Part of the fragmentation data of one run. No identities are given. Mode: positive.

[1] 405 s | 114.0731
m/z;Relative (%)
72.9370;100
90.9475;65
91.0572;15
108.9581;16

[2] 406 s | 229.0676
m/z;Relative (%)
70.0652;3
72.9658;2
81.1133;2
92.9149;2
116.9662;3
144.9610;23
156.8012;2
187.0078;5
211.1074;3
229.0679;100

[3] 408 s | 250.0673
m/z;Relative (%)
102.0912;100
190.9941;12
250.0673;39

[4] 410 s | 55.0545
m/z;Relative (%)
51.0232;2
53.0025;18
53.0389;39
55.0545;100

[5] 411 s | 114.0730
m/z;Relative (%)
72.9370;100
90.9475;66
91.0572;15
108.9581;17

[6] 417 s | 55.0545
m/z;Relative (%)
51.0233;2
53.0025;17
53.0389;38
55.0545;100

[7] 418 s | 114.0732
m/z;Relative (%)
72.9371;100
90.9476;65
91.0572;16
108.9582;16

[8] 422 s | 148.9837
m/z;Relative (%)
58.9952;63
89.9399;7
107.9503;11
107.9573;3
121.0281;7
125.9609;19
130.9660;13
148.9849;100

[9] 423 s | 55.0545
m/z;Relative (%)
53.0025;18
53.0389;38
55.0545;100

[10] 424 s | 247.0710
m/z;Relative (%)
130.0650;13
132.0441;11
158.0598;80
173.0706;22
174.0544;24
175.0868;14
201.0655;20
202.0498;68
229.0602;14
247.0737;100

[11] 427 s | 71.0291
m/z;Relative (%)
53.0025;6
53.0389;8
55.9347;8
56.9649;7
58.9980;16
59.5213;100
61.1735;6
68.5264;57
69.0266;6
71.0291;77

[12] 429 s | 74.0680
m/z;Relative (%)
56.0497;28
56.0579;100
57.0338;10
57.0448;5
59.5213;7
71.0291;10
74.0680;19

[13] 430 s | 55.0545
m/z;Relative (%)
51.0233;2
53.0025;17
53.0389;37
55.0545;100

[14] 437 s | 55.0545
m/z;Relative (%)
51.0232;2
53.0025;19
53.0389;38
55.0545;100

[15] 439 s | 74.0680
m/z;Relative (%)
54.0422;5
55.0992;4
56.0497;28
56.0578;100
57.0338;8
57.0450;5
59.5214;8
68.5264;6
71.0290;7
74.0677;26

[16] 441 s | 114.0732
m/z;Relative (%)
72.9370;100
73.0467;5
90.9475;67
91.0572;21
108.9581;18

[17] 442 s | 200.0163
m/z;Relative (%)
139.9841;100
182.0058;15
200.0163;47

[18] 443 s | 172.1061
m/z;Relative (%)
107.9504;5
125.9609;6
126.1007;100
130.9661;11
137.0691;6
148.9768;34

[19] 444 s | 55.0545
m/z;Relative (%)
51.0232;3
53.0025;17
53.0389;39
55.0545;100

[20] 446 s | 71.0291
m/z;Relative (%)
53.0389;6
55.9346;7
56.9651;9
58.9980;13
59.5213;100
60.0217;7
67.9205;6
68.5265;57
69.0267;13
71.0292;48

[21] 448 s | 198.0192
m/z;Relative (%)
92.0812;5
137.9872;100
144.0328;4
152.0531;6
155.9980;5
174.9849;8
180.0087;27
180.0651;5
198.0194;92

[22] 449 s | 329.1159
m/z;Relative (%)
120.0806;100
182.0480;34
329.1158;20

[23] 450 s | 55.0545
m/z;Relative (%)
53.0025;19
53.0389;38
55.0545;100

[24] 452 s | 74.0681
m/z;Relative (%)
56.0498;29
56.0579;100
57.0337;11
59.5212;8
68.5263;5
71.0292;5
74.0681;22

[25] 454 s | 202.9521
m/z;Relative (%)
94.0412;98
174.9574;30
202.9522;100

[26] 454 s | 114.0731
m/z;Relative (%)
72.9371;100
73.0468;5
90.9476;68
91.0572;23
108.9582;16

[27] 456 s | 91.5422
m/z;Relative (%)
52.0185;44
56.9649;26
65.0387;100
72.9371;53
73.0468;67
89.0019;29

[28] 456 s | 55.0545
m/z;Relative (%)
51.0233;2
53.0025;17
53.0389;33
55.0545;100

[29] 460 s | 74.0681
m/z;Relative (%)
56.0498;22
56.0579;100
57.0337;14
59.5213;17
68.5264;10
71.0290;9
74.0679;24

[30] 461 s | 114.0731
m/z;Relative (%)
72.9371;100
73.0467;6
90.9476;63
91.0573;23
108.9582;16

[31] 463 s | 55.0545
m/z;Relative (%)
53.0025;20
53.0389;38
55.0545;100

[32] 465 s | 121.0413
m/z;Relative (%)
57.0701;90
65.0387;63
84.9596;32
91.0544;40
93.0698;97
94.0731;31
104.0575;100
121.0405;97

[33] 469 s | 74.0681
m/z;Relative (%)
56.0498;27
56.0579;100
57.0338;9
57.0449;6
59.5213;10
60.5200;4
68.5264;14
69.0269;4
71.0289;10
74.0680;25

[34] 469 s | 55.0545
m/z;Relative (%)
51.0233;2
53.0025;19
53.0389;37
55.0545;100

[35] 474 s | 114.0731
m/z;Relative (%)
72.9371;100
73.0467;6
90.9476;65
91.0572;25
108.9581;17

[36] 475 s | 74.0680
m/z;Relative (%)
56.0499;21
56.0579;100
57.0337;8
59.5213;5
68.5265;9
71.0288;5
74.0680;27

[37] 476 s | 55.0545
m/z;Relative (%)
53.0025;20
53.0389;39
55.0545;100

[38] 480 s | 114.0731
m/z;Relative (%)
72.9370;100
73.0467;7
90.9475;65
91.0572;27
108.9581;17

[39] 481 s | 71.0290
m/z;Relative (%)
50.5160;8
53.0023;7
55.9347;12
56.9651;10
58.9979;15
59.5212;100
60.0217;13
67.4323;8
68.5264;65
71.0291;59

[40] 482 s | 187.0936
m/z;Relative (%)
83.0855;3
88.0214;25
105.9344;3
123.9450;3
128.9508;4
146.0598;10
146.9609;3
163.9397;7
181.9507;6
187.0938;100

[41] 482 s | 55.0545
m/z;Relative (%)
51.0233;2
53.0024;17
53.0389;36
55.0545;100

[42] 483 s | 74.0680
m/z;Relative (%)
56.0498;33
56.0578;100
57.0337;13
59.5213;12
68.5264;11
71.0290;8
74.0680;24

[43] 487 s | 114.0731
m/z;Relative (%)
72.9370;100
73.0467;8
90.9475;66
91.0572;32
108.9581;17

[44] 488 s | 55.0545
m/z;Relative (%)
51.0233;2
53.0025;16
53.0389;36
55.0545;100

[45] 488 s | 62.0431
m/z;Relative (%)
59.5213;7
62.0432;100

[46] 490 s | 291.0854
m/z;Relative (%)
177.0432;14
189.0657;8
195.0542;5
221.0693;26
233.0692;5
247.0854;8
251.0793;5
265.0947;8
273.1233;19
291.0819;100

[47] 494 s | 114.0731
m/z;Relative (%)
72.9371;100
73.0467;8
86.0710;5
90.9476;61
91.0572;36
108.9581;16

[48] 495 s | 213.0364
m/z;Relative (%)
58.9647;2
70.0650;4
88.0757;4
92.0795;4
95.1142;2
123.1395;2
126.0549;7
207.2143;3
213.0366;100

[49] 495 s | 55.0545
m/z;Relative (%)
53.0025;18
53.0389;38
55.0545;100

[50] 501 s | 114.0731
m/z;Relative (%)
72.9371;100
73.0467;10
86.0711;5
90.9476;62
91.0572;39
108.9582;15

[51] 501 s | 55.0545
m/z;Relative (%)
51.0232;2
53.0025;21
53.0389;38
55.0545;100

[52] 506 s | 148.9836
m/z;Relative (%)
58.9952;80
89.9396;6
107.9501;8
121.0281;10
125.9607;11
130.9662;7
148.9844;100

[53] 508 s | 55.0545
m/z;Relative (%)
51.0232;2
53.0025;18
53.0389;34
55.0545;100

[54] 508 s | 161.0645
m/z;Relative (%)
113.0357;4
117.0382;2
126.0435;15
139.0514;49
148.0568;12
161.0643;100

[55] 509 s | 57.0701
m/z;Relative (%)
53.0026;100

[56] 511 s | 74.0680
m/z;Relative (%)
56.0497;24
56.0578;100
57.0337;17
59.5213;17
60.0216;5
60.5199;7
68.5264;10
71.0290;17
72.0279;7
74.0680;25

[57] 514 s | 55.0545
m/z;Relative (%)
53.0025;16
53.0389;38
55.0545;100

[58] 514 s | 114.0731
m/z;Relative (%)
72.0808;31
72.9371;100
73.0467;11
90.9476;63
91.0572;44
108.9582;17

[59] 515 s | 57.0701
m/z;Relative (%)
53.0025;100

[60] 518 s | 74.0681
m/z;Relative (%)
56.0499;29
56.0579;100
57.0337;14
57.0700;7
59.5214;13
68.5264;15
69.5251;6
71.0291;11
72.0278;5
74.0680;29

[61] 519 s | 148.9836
m/z;Relative (%)
58.9952;81
89.9397;5
107.9503;8
121.0283;10
125.9609;16
130.9659;9
148.9846;100

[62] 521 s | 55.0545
m/z;Relative (%)
53.0026;18
53.0389;36
55.0545;100

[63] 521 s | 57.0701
m/z;Relative (%)
53.0025;100

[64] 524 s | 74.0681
m/z;Relative (%)
54.0421;8
56.0498;32
56.0579;100
57.0338;15
57.0450;9
59.5213;26
68.5264;10
69.5253;8
71.0291;15
74.0678;26

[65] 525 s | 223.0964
m/z;Relative (%)
60.9432;5
92.0782;6
102.9511;6
223.0960;100

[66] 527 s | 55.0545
m/z;Relative (%)
53.0025;17
53.0389;39
55.0545;100

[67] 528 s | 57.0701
m/z;Relative (%)
53.0025;100

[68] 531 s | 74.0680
m/z;Relative (%)
56.0498;32
56.0578;100
57.0338;16
57.0448;7
59.5212;13
60.0216;5
60.5201;6
68.5264;13
71.0291;14
74.0680;23

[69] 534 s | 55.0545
m/z;Relative (%)
51.0233;1
53.0025;15
53.0389;34
55.0545;100

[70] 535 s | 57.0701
m/z;Relative (%)
53.0025;100

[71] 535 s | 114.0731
m/z;Relative (%)
72.0807;4
72.9371;100
73.0467;14
86.0711;6
90.9476;64
91.0573;59
108.9582;15

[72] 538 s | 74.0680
m/z;Relative (%)
56.0497;29
56.0578;100
57.0337;13
57.0700;7
59.5212;17
60.5200;5
63.9894;5
68.5265;14
71.0290;18
74.0681;21

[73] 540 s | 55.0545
m/z;Relative (%)
53.0025;19
53.0389;37
55.0545;100

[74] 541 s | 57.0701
m/z;Relative (%)
53.0025;100

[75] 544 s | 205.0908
m/z;Relative (%)
139.0506;1
145.1414;2
149.0233;2
161.0643;8
183.0777;20
205.0906;100

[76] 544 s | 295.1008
m/z;Relative (%)
165.0272;5
166.0344;7
181.0582;100
225.0476;6
238.0793;85
295.1001;29

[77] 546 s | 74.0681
m/z;Relative (%)
56.0497;29
56.0579;100
57.0336;12
58.8475;5
59.5214;30
60.5201;5
68.5265;17
68.8209;5
71.0291;16
74.0679;26

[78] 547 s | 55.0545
m/z;Relative (%)
51.0233;2
53.0025;19
53.0389;37
55.0545;100

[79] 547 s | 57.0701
m/z;Relative (%)
53.0026;100

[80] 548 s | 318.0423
m/z;Relative (%)
170.0042;53
203.9931;28
214.0212;100
225.0091;93
228.0010;36
242.0349;32
254.0070;64
272.0176;98
283.0055;54
301.0146;31

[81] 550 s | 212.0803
m/z;Relative (%)
139.0512;20
148.0569;4
161.0646;49
168.0547;5
174.0724;7
183.0777;89
190.0678;10
212.0807;100

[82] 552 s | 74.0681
m/z;Relative (%)
56.0497;23
56.0579;100
57.0337;12
58.9981;5
59.5213;25
60.5201;6
68.5265;13
69.0268;6
71.0291;13
74.0680;25

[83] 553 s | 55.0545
m/z;Relative (%)
51.0232;3
53.0025;19
53.0389;35
55.0545;100

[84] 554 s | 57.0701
m/z;Relative (%)
53.0024;100

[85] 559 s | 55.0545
m/z;Relative (%)
53.0025;18
53.0389;42
55.0545;100

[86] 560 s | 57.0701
m/z;Relative (%)
53.0025;100

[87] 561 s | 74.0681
m/z;Relative (%)
56.0498;32
56.0579;100
59.5213;18
60.0218;5
60.5201;6
68.5265;21
71.0291;12
71.5296;6
72.0276;5
74.0681;21

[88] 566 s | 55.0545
m/z;Relative (%)
53.0025;20
53.0389;33
55.0545;100

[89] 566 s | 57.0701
m/z;Relative (%)
53.0024;100

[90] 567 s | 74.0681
m/z;Relative (%)
56.0498;33
56.0579;100
57.0337;14
59.5213;26
60.0217;6
68.5264;14
71.0290;25
72.0278;6
74.0677;27

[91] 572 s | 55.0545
m/z;Relative (%)
51.0233;2
53.0025;17
53.0389;40
55.0545;100

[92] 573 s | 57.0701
m/z;Relative (%)
53.0025;100

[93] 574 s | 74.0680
m/z;Relative (%)
54.0421;4
56.0497;35
56.0578;100
57.0338;18
57.0450;4
59.5213;23
68.5264;18
69.5252;5
71.0290;18
74.0680;21

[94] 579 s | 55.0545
m/z;Relative (%)
53.0025;16
53.0389;36
55.0545;100

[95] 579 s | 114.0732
m/z;Relative (%)
72.0807;5
72.9371;97
73.0467;24
86.0711;6
90.9476;60
91.0573;100
108.9582;16

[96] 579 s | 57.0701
m/z;Relative (%)
53.0025;100

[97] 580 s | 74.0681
m/z;Relative (%)
56.0498;34
56.0579;100
57.0337;19
58.9981;5
59.5212;25
60.0218;7
60.5200;8
68.5264;15
71.0291;11
74.0682;19

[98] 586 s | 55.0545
m/z;Relative (%)
53.0025;18
53.0389;39
55.0545;100

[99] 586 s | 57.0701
m/z;Relative (%)
53.0024;100

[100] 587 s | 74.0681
m/z;Relative (%)
56.0498;25
56.0578;100
57.0337;14
57.0449;6
58.9980;6
59.5213;20
60.5200;7
68.5264;11
71.0292;17
74.0679;25

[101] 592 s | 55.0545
m/z;Relative (%)
51.0232;2
53.0025;18
53.0389;35
55.0545;100

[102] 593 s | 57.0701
m/z;Relative (%)
53.0025;100

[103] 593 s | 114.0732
m/z;Relative (%)
72.0807;5
72.9371;75
73.0467;24
86.0712;6
90.9476;49
91.0573;100
108.9582;15

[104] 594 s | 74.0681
m/z;Relative (%)
55.7985;5
56.0498;36
56.0578;100
57.0337;15
57.0451;6
59.5213;23
60.5201;6
68.5263;17
71.0291;20
74.0680;28

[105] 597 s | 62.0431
m/z;Relative (%)
59.5213;4
62.0432;100

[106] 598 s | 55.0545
m/z;Relative (%)
51.0233;3
53.0025;17
53.0389;35
55.0545;100

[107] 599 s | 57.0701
m/z;Relative (%)
53.0024;100

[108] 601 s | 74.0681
m/z;Relative (%)
56.0498;34
56.0579;100
57.0337;14
58.9324;4
59.5213;21
60.0217;6
68.5263;9
69.0267;5
71.0291;10
74.0681;21

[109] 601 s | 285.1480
m/z;Relative (%)
73.0284;100
133.0646;19
199.1118;45
211.1112;18
213.1271;28
223.1118;35
226.0622;43
239.1423;42
249.1267;89
267.1378;73

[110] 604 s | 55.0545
m/z;Relative (%)
51.0232;2
53.0025;19
53.0389;38
55.0545;100

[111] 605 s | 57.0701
m/z;Relative (%)
53.0025;100

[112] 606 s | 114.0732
m/z;Relative (%)
72.0808;4
72.9371;63
73.0467;23
86.0712;5
90.9476;42
91.0573;100
108.9581;11

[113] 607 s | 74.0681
m/z;Relative (%)
53.9365;4
56.0497;37
56.0579;100
57.0338;15
57.0452;7
59.5215;36
68.5264;11
69.0269;8
71.0292;18
74.0681;23

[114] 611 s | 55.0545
m/z;Relative (%)
51.0233;2
53.0025;21
53.0389;38
55.0545;100

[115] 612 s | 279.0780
m/z;Relative (%)
126.0140;3
163.9840;4
182.0780;4
205.9940;6
215.9783;4
238.0439;13
243.9733;4
256.0555;11
261.9834;7
279.0775;100

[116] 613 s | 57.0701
m/z;Relative (%)
53.0026;100

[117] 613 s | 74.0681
m/z;Relative (%)
56.0498;35
56.0578;100
57.0336;14
59.5213;23
60.5200;8
68.5265;25
69.5250;7
71.0291;14
71.9781;6
74.0681;24

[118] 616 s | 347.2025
m/z;Relative (%)
73.8937;1
85.0286;1
203.1277;2
204.1308;3
212.9276;1
288.1512;2
329.2106;2
347.2044;100

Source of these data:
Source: Homo sapiens
Method: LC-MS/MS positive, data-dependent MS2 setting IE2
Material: cord serum
Study: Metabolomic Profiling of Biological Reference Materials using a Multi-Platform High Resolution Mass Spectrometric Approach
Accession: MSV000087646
